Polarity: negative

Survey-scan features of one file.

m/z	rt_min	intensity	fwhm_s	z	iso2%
174.859	2.70	8.1e0	11	-	-
144.898	2.79	1.6e1	10	-	-
145.898	2.81	1.3e1	10	-	-
576.991	2.82	1.6e1	6	-	-
300.792	2.84	1.3e1	15	-	-
301.780	2.84	1.0e1	9	-	-
216.838	2.84	6.1e0	9	-	-
302.780	2.91	1.5e1	6	-	-
148.899	2.91	8.1e0	11	-	-
190.883	2.91	8.0e0	6	-	-
142.899	2.93	1.5e1	7	-	-
728.147	2.96	2.5e1	4	1	-
144.895	2.96	1.8e1	16	-	-
305.781	3.03	1.5e1	12	-	-
102.938	3.03	1.0e1	7	-	-
244.860	3.03	7.1e0	9	-	-
116.926	3.04	1.0e1	24	-	-
190.887	3.06	1.2e1	10	-	-
140.897	3.10	1.7e1	23	-	-
179.862	3.10	7.1e0	11	-	-
401.803	3.10	6.2e0	6	-	-
306.869	3.10	6.1e0	9	-	-
304.789	3.11	1.7e1	9	-	-
240.863	3.11	1.1e1	10	-	-
137.005	3.11	9.2e0	8	-	-
661.050	3.13	1.9e1	8	-	-
299.785	3.13	7.1e0	9	-	-
178.843	3.16	1.6e1	14	-	-
872.073	3.23	2.4e1	4	-	-
176.844	3.23	1.4e1	7	-	-
178.845	3.25	2.4e1	6	-	-
142.896	3.32	1.0e1	13	-	-
247.935	3.33	1.2e1	9	-	-
246.935	3.42	2.0e1	14	-	-
178.842	3.45	2.2e1	8	-	-
240.864	3.45	1.2e1	7	-	-
135.044	3.52	1.5e1	5	-	-
151.037	3.52	8.1e0	6	-	-
1068.275	3.54	1.3e1	5	-	-
607.115	3.55	2.5e1	7	-	-
140.897	3.61	1.9e1	7	-	-
145.898	3.61	1.2e1	16	-	-
473.615	3.62	1.9e1	10	-	-
247.934	3.62	1.2e1	7	-	-
746.246	3.64	2.0e1	3	-	-
218.826	3.64	8.1e0	7	-	-
178.840	3.67	1.3e1	9	-	-
140.899	3.76	1.2e1	9	-	-
250.942	3.84	2.5e1	14	-	-
375.141	3.84	2.3e1	7	-	-
970.098	3.93	1.5e1	7	-	-
305.785	4.03	1.0e1	4	-	-
247.937	4.03	9.1e0	8	-	-
304.787	4.05	1.3e1	11	-	-
728.240	4.06	1.8e1	7	-	-
839.066	4.06	1.0e1	5	-	-
145.896	4.08	9.8e0	11	-	-
144.892	4.10	2.3e1	11	-	-
240.867	4.15	9.1e0	9	-	-
681.062	4.17	1.6e1	10	-	-
758.048	4.17	8.1e0	8	-	-
302.789	4.18	1.8e1	12	-	-
143.897	4.20	1.8e1	6	-	-
682.052	4.25	2.0e1	7	-	-
176.840	4.25	1.6e1	9	-	-
146.895	4.29	2.3e1	15	-	-
180.838	4.32	1.9e1	8	-	-
144.897	4.32	1.9e1	18	-	-
681.230	4.34	2.1e1	6	-	-
906.221	4.34	1.9e1	7	-	-
146.897	4.35	2.1e1	13	-	-
140.899	4.35	1.6e1	24	-	-
248.936	4.37	2.3e1	27	-	-
144.893	4.39	1.8e1	9	-	-
128.932	4.46	2.4e1	6	-	-
577.988	4.47	2.5e1	5	-	-
158.892	4.56	2.3e1	4	-	-
140.898	4.57	1.3e1	29	-	-
116.929	4.59	2.2e1	14	-	-
688.250	4.63	1.7e1	8	-	-
775.995	4.63	1.5e1	8	-	-
144.897	4.64	1.6e1	19	-	-
143.896	4.64	1.6e1	14	-	-
1050.155	4.66	1.6e1	7	-	-
978.243	4.66	1.4e1	6	-	-
976.242	4.68	2.4e1	8	-	-
1045.144	4.68	2.3e1	6	-	-
753.251	4.68	2.0e1	6	-	-
304.787	4.68	1.7e1	11	-	-
987.182	4.68	1.6e1	6	-	-
145.896	4.68	9.2e0	19	-	-
675.066	4.69	1.3e1	9	-	-
250.942	4.71	2.4e1	18	-	-
961.226	4.71	1.6e1	8	-	-
841.141	4.71	1.2e1	12	-	-
774.197	4.73	2.1e1	4	-	-
142.895	4.73	1.2e1	8	-	-
248.936	4.76	2.3e1	19	-	-
591.120	4.78	1.7e1	5	-	-
193.046	4.80	2.5e1	9	-	-
605.118	4.81	9.4e0	9	-	-
437.202	4.88	2.3e1	6	-	-
142.898	4.91	1.2e1	13	-	-
145.896	4.97	1.3e1	6	-	-
679.058	4.98	1.7e1	8	-	-
137.007	4.98	1.3e1	10	-	-
983.266	5.00	1.6e1	8	-	-
973.224	5.00	1.1e1	7	-	-
218.826	5.00	6.1e0	5	-	-
270.859	5.03	1.1e1	8	-	-
137.010	5.05	1.6e1	6	-	-
860.986	5.05	8.1e0	8	-	-
248.938	5.07	2.3e1	42	-	-
766.988	5.07	1.0e1	10	-	-
300.787	5.10	1.1e1	10	-	-
246.931	5.15	1.9e1	17	-	-
545.121	5.15	1.2e1	8	-	-
479.058	5.15	1.1e1	8	-	-
116.930	5.17	2.4e1	13	-	-
601.062	5.17	1.4e1	9	-	-
140.895	5.17	1.1e1	10	-	-
1346.362	5.19	1.1e1	8	-	-
145.899	5.19	9.1e0	4	-	-
583.211	5.20	2.1e1	7	-	-
904.108	5.20	1.7e1	6	-	-
146.937	5.20	1.1e1	10	-	-
140.899	5.22	1.3e1	9	-	-
143.897	5.25	2.3e1	7	-	-
789.243	5.25	2.1e1	10	-	-
899.130	5.25	1.2e1	5	-	-
242.860	5.27	7.1e0	12	-	-
1053.352	5.29	1.8e1	9	1	-
137.007	5.31	1.2e1	29	-	-
148.899	5.32	1.3e1	16	-	-
925.161	5.36	1.8e1	4	-	-
178.841	5.39	1.6e1	9	-	-
176.845	5.39	1.3e1	6	-	-
896.350	5.42	1.8e1	3	-	-
246.937	5.42	1.7e1	14	-	-
669.246	5.42	1.2e1	6	-	-
717.228	5.42	1.1e1	7	-	-
593.162	5.44	1.6e1	10	-	-
840.126	5.46	2.0e1	3	-	-
140.901	5.46	1.9e1	10	-	-
814.167	5.46	1.8e1	8	-	-
665.216	5.46	1.6e1	5	-	-
759.233	5.46	1.5e1	9	-	-
308.776	5.46	1.4e1	10	-	-
1248.403	5.46	9.9e0	5	-	-
250.943	5.48	1.9e1	12	-	-
115.920	5.48	1.2e1	43	-	-
148.899	5.51	1.7e1	14	-	-
1247.404	5.51	1.5e1	5	-	-
146.937	5.54	9.1e0	8	-	-
219.825	5.54	6.1e0	11	-	-
306.780	5.56	1.3e1	13	-	-
789.246	5.59	1.6e1	8	-	-
769.172	5.59	1.5e1	4	-	-
145.900	5.59	1.1e1	10	-	-
897.129	5.61	2.0e1	5	-	-
180.843	5.61	1.2e1	9	-	-
995.283	5.61	4.1e0	8	-	-
103.920	5.63	6.1e0	6	-	-
218.822	5.70	6.1e0	12	-	-
594.036	5.71	1.2e1	7	-	-
307.781	5.71	8.1e0	8	-	-
142.896	5.73	1.4e1	7	-	-
316.859	5.73	6.3e0	8	-	-
923.304	5.75	1.8e1	7	-	-
143.897	5.76	1.8e1	27	-	-
1090.387	5.76	1.5e1	7	-	-
745.248	5.78	2.3e1	7	1	-
102.934	5.78	1.3e1	5	-	-
145.898	5.78	1.1e1	7	-	-
144.898	5.80	1.7e1	5	-	-
148.896	5.80	1.6e1	10	-	-
749.279	5.80	8.8e0	9	-	-
895.332	5.83	1.9e1	9	-	-
187.885	5.83	1.0e1	11	-	-
220.820	5.83	4.4e0	5	-	-
246.857	5.85	1.2e1	10	-	-
188.882	5.87	6.1e0	9	-	-
713.224	5.88	2.3e1	9	-	-
947.252	5.88	1.2e1	8	-	-
302.784	5.90	2.0e1	19	-	-
244.855	5.90	1.1e1	7	-	-
174.856	5.90	1.0e1	7	-	-
115.920	5.95	1.2e1	18	-	-
1112.082	5.99	2.0e1	4	-	-
831.106	5.99	2.0e1	4	-	-
490.092	5.99	1.8e1	6	-	-
1026.125	6.00	1.5e1	6	-	-
250.942	6.09	1.2e1	7	-	-
817.174	6.14	2.5e1	10	-	-
862.157	6.14	1.2e1	6	-	-
140.901	6.14	1.1e1	4	-	-
146.933	6.14	1.0e1	6	-	-
895.163	6.16	2.3e1	5	-	-
963.110	6.16	2.1e1	9	-	-
1035.057	6.16	1.5e1	5	-	-
1634.453	6.17	2.4e1	5	-	-
1060.027	6.17	2.4e1	6	-	-
999.097	6.17	2.1e1	6	-	-
909.187	6.17	1.7e1	7	-	-
1629.472	6.17	1.4e1	5	-	-
983.094	6.17	1.2e1	5	-	-
897.172	6.17	1.1e1	5	-	-
1057.020	6.19	2.1e1	6	-	-
1006.109	6.19	2.1e1	4	-	-
161.044	6.19	1.2e1	7	-	-
176.850	6.24	1.9e1	10	-	-
143.897	6.24	1.8e1	23	-	-
302.784	6.26	1.2e1	4	-	-
304.782	6.26	1.1e1	8	-	-
247.938	6.26	1.0e1	14	-	-
140.899	6.31	1.7e1	18	-	-
401.799	6.31	1.3e1	8	-	-
145.895	6.33	1.6e1	20	-	-
115.921	6.33	1.5e1	11	-	-
137.010	6.34	1.3e1	14	-	-
102.950	6.34	1.1e1	12	-	-
522.160	6.36	2.0e1	5	-	-
205.049	6.36	1.0e1	6	-	-
729.224	6.36	8.1e0	4	-	-
256.823	6.38	1.0e1	10	-	-
983.079	6.39	2.1e1	6	-	-
918.144	6.39	2.0e1	7	-	-
911.134	6.39	1.5e1	8	-	-
113.023	6.39	1.4e1	6	-	-
1061.015	6.39	1.4e1	9	-	-
946.117	6.39	9.1e0	5	-	-
963.118	6.41	1.6e1	6	-	-
554.190	6.41	1.6e1	7	-	-
944.121	6.41	9.1e0	9	-	-
200.888	6.43	1.1e1	12	-	-
1021.208	6.43	1.0e1	8	-	-
360.119	6.43	8.1e0	7	-	-
244.858	6.46	1.1e1	9	-	-
100.933	6.46	8.1e0	6	-	-
240.867	6.50	8.2e0	11	-	-
852.231	6.51	2.1e1	6	-	-
246.933	6.51	1.5e1	4	-	-
137.006	6.51	9.1e0	6	-	-
145.901	6.53	1.1e1	10	-	-
218.825	6.53	7.9e0	9	-	-
112.983	6.53	6.1e0	10	-	-
306.785	6.55	1.3e1	14	-	-
999.115	6.55	6.1e0	7	-	-
878.159	6.56	9.2e0	10	-	-
140.898	6.58	1.5e1	11	-	-
301.784	6.58	9.1e0	11	-	-
817.167	6.60	8.1e0	6	-	-
581.187	6.62	1.9e1	5	-	-
142.893	6.62	1.5e1	14	-	-
190.888	6.62	1.0e1	11	-	-
755.258	6.63	1.2e1	7	-	-
117.927	6.65	9.1e0	10	-	-
246.934	6.67	1.8e1	6	-	-
145.896	6.68	1.3e1	12	-	-
146.935	6.68	1.2e1	18	-	-
214.828	6.70	5.1e0	5	-	-
827.215	6.72	7.1e0	8	-	-
219.862	6.72	5.1e0	7	-	-
989.151	6.72	4.1e0	7	-	-
431.130	6.73	2.4e1	6	-	-
849.176	6.73	1.1e1	8	-	-
244.853	6.73	8.1e0	9	-	-
316.865	6.73	8.1e0	5	-	-
891.163	6.75	1.4e1	7	-	-
103.919	6.77	6.1e0	22	-	-
247.932	6.79	1.0e1	7	-	-
344.865	6.79	9.1e0	4	-	-
114.930	6.79	4.1e0	9	-	-
140.900	6.80	1.8e1	20	-	-
299.788	6.80	7.1e0	4	-	-
582.172	6.80	5.1e0	5	-	-
500.065	6.82	1.9e1	7	-	-
248.937	6.82	1.7e1	33	-	-
176.856	6.84	1.3e1	7	-	-
214.831	6.84	5.1e0	7	-	-
100.931	6.85	1.2e1	19	-	-
200.887	6.85	9.3e0	12	-	-
102.932	6.85	9.1e0	8	-	-
220.827	6.87	9.1e0	11	-	-
143.897	6.89	2.1e1	35	-	-
115.919	6.89	2.1e1	15	-	-
142.890	6.92	1.8e1	10	-	-
456.132	6.92	1.7e1	5	-	-
174.864	6.92	1.2e1	10	-	-
301.778	6.94	5.1e0	4	-	-
134.895	6.94	4.1e0	13	-	-
727.232	6.97	1.1e1	9	-	-
262.818	6.97	7.9e0	9	-	-
300.784	6.97	7.2e0	11	-	-
189.878	6.97	7.1e0	7	-	-
101.965	6.97	6.1e0	9	-	-
448.705	6.97	5.3e0	7	-	-
112.984	6.99	6.1e0	4	-	-
188.885	6.99	5.7e0	10	-	-
145.897	7.01	1.5e1	15	-	-
237.867	7.01	5.1e0	8	-	-
214.828	7.02	7.1e0	5	-	-
190.888	7.06	1.5e1	11	-	-
392.829	7.06	5.1e0	11	-	-
148.900	7.07	1.4e1	14	-	-
418.783	7.07	4.2e0	10	-	-
158.938	7.07	4.1e0	8	-	-
174.862	7.13	1.2e1	8	-	-
147.890	7.13	3.0e0	7	-	-
239.870	7.14	8.1e0	7	-	-
102.949	7.16	2.1e1	15	-	-
308.783	7.16	8.1e0	11	-	-
242.871	7.16	7.1e0	7	-	-
340.854	7.16	7.1e0	10	-	-
188.885	7.16	5.1e0	4	-	-
100.933	7.18	1.0e1	8	-	-
437.246	7.18	3.8e0	8	-	-
250.944	7.19	1.1e1	10	-	-
270.863	7.19	1.0e1	6	-	-
178.849	7.23	1.7e1	5	-	-
773.257	7.23	1.5e1	14	-	-
148.902	7.24	1.6e1	10	-	-
246.937	7.28	1.2e1	9	-	-
148.898	7.28	1.2e1	9	-	-
200.891	7.30	1.5e1	10	-	-
240.864	7.30	1.0e1	9	-	-
176.844	7.33	1.0e1	7	-	-
493.268	7.35	2.3e1	4	-	-
104.930	7.35	4.1e0	9	-	-
188.885	7.38	9.1e0	9	-	-
270.861	7.40	9.1e0	4	-	-
557.062	7.43	4.1e0	4	-	-
142.894	7.45	1.7e1	11	-	-
146.936	7.45	9.8e0	6	-	-
741.239	7.47	9.1e0	7	-	-
261.814	7.48	7.1e0	8	-	-
136.889	7.48	6.1e0	16	-	-
125.875	7.48	3.0e0	11	-	-
143.896	7.50	2.1e1	14	-	-
142.890	7.52	1.2e1	10	-	-
260.819	7.52	9.1e0	14	-	-
238.867	7.52	4.7e0	9	-	-
219.823	7.53	4.1e0	10	-	-
140.901	7.58	1.5e1	7	-	-
102.935	7.60	1.2e1	12	-	-
146.935	7.60	8.1e0	8	-	-
319.752	7.60	7.1e0	6	-	-
187.884	7.60	4.2e0	8	-	-
145.896	7.64	1.2e1	10	-	-
250.935	7.64	1.1e1	9	-	-
264.822	7.64	8.1e0	10	-	-
256.820	7.67	7.1e0	11	-	-
104.929	7.67	6.1e0	6	-	-
429.805	7.70	6.5e0	7	-	-
148.899	7.72	1.2e1	15	-	-
261.820	7.72	7.1e0	17	-	-
219.869	7.72	5.0e0	7	-	-
129.936	7.72	4.1e0	7	-	-
137.008	7.74	1.2e1	32	-	-
259.813	7.74	5.1e0	7	-	-
304.784	7.77	1.4e1	10	-	-
496.736	7.77	4.1e0	6	-	-
262.822	7.79	1.3e1	10	-	-
118.923	7.81	9.1e0	11	-	-
190.885	7.81	8.1e0	15	-	-
117.925	7.84	1.3e1	12	-	-
174.863	7.84	8.1e0	5	-	-
344.854	7.84	7.1e0	8	-	-
134.891	7.86	8.1e0	8	-	-
140.900	7.89	1.9e1	6	-	-
218.824	7.89	6.1e0	9	-	-
246.932	7.92	1.2e1	14	-	-
243.853	7.92	5.1e0	8	-	-
166.891	7.94	6.1e0	7	-	-
100.933	7.98	1.4e1	15	-	-
306.777	7.98	1.3e1	9	-	-
188.885	7.98	5.1e0	6	-	-
308.777	7.99	1.0e1	13	-	-
102.934	8.01	1.1e1	5	-	-
184.889	8.01	9.1e0	9	-	-
190.928	8.01	4.3e0	12	-	-
248.939	8.03	1.5e1	7	-	-
167.969	8.03	5.1e0	6	-	-
146.937	8.04	1.5e1	10	-	-
145.898	8.04	1.3e1	20	-	-
144.893	8.06	2.5e1	14	-	-
220.829	8.06	8.1e0	12	-	-
187.886	8.06	7.1e0	13	-	-
264.816	8.06	6.1e0	12	-	-
134.889	8.06	5.1e0	8	-	-
192.889	8.08	8.1e0	7	-	-
300.777	8.09	4.1e0	7	-	-
101.967	8.11	4.1e0	9	-	-
142.941	8.11	3.0e0	9	-	-
565.286	8.13	1.7e1	9	-	-
163.880	8.13	6.1e0	8	-	-
198.892	8.13	4.1e0	9	-	-
143.896	8.15	2.1e1	21	-	-
154.947	8.15	5.2e0	5	-	-
200.890	8.16	1.9e1	11	-	-
